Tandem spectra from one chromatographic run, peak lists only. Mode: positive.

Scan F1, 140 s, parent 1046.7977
510.8628 69
528.8751 105
600.3864 60
600.8834 57
652.7938 999
653.7947 191
656.7887 107
725.8419 132
730.8745 117
731.3832 63
743.8553 559
744.8571 176
794.8522 130
795.3447 60

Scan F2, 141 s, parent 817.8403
456.9200 210
467.7879 197
510.8646 207
528.8757 343
584.8317 266
602.8399 202
652.7941 999
656.7911 182
664.3410 269
725.8450 242
730.8840 280
731.3881 223
743.8572 288
794.8431 409

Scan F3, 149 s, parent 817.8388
456.9227 196
528.8782 425
584.8332 281
602.8448 371
634.7769 214
652.7928 999
656.7892 186
664.3491 174
725.8453 342
730.8788 461
731.3859 245
743.8529 486
794.8408 385
795.3380 237

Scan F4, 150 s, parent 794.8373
456.9182 175
528.8752 349
551.7192 153
584.8342 349
601.9238 157
602.8432 206
634.7811 217
652.7936 999
653.7962 148
656.7896 200
664.3417 176
730.8787 206
743.8584 232
794.8359 177

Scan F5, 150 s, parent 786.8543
510.8633 71
524.8788 70
528.8779 89
542.8898 61
626.7816 67
634.7791 98
652.7932 999
653.7922 181
656.7889 122
725.8462 145
729.8404 60
743.8566 430
744.8552 96
769.8276 161

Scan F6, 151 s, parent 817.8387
456.9218 230
528.8738 659
584.8339 385
600.3903 257
602.8442 262
652.7917 999
653.8002 234
656.7849 210
664.3477 298
725.8492 319
730.8821 528
731.3854 216
743.8566 346
794.8367 427

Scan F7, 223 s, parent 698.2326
132.0434 161
143.0809 999
160.0415 676
201.0629 109
209.0760 115
227.0495 89
259.0715 159
274.1216 107
333.0923 761
334.0951 177
376.0966 307
377.1027 152
538.1475 366
539.1536 149

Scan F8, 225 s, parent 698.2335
123.0428 80
132.0477 82
143.0818 999
160.0433 802
201.0636 141
259.0707 107
274.1179 188
333.0924 561
334.0970 102
376.0947 389
377.0986 82
379.1201 94
538.1486 332
539.1511 82

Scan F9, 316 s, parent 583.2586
123.0415 84
137.0564 64
139.0063 67
197.0801 52
209.0803 126
267.1197 54
279.1175 73
281.1344 63
295.1164 76
297.1236 999
298.1258 161
299.1399 81
323.1463 53
583.2563 537

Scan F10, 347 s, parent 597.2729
97.0652 127
123.0410 175
123.0779 123
137.0567 202
181.0838 191
193.0824 142
223.0941 182
265.1024 140
295.1528 208
297.1244 885
298.1256 183
311.1389 833
312.1392 148
597.2667 999

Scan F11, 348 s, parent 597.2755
97.0639 148
123.0418 252
123.0805 201
177.0913 138
181.0854 226
193.0842 190
195.0980 260
209.0763 153
237.1067 143
279.1193 190
297.1249 586
311.1400 874
312.1439 211
597.2715 999

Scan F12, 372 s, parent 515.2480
123.0402 166
123.0810 93
137.0558 94
179.0667 55
181.0821 112
183.0629 54
184.0732 999
193.0841 67
197.0772 97
209.0761 63
237.1098 85
251.1234 56
267.1179 83
295.1550 67

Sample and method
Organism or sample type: Homo sapiens
Instrument: maXis
Preparation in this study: Plasma extracted with methanol, resuspended in 50% methanol; RP-HPLC C18 column, LC-MS/MS on maXis.
Sample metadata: material: plasma; extract: methanol, resuspended in 50% methanol; method: RP-HPLC C18, LC-MS/MS, maXis; dose: 10x dilution
Study: HE test - plasma - untargeted MS
Accession: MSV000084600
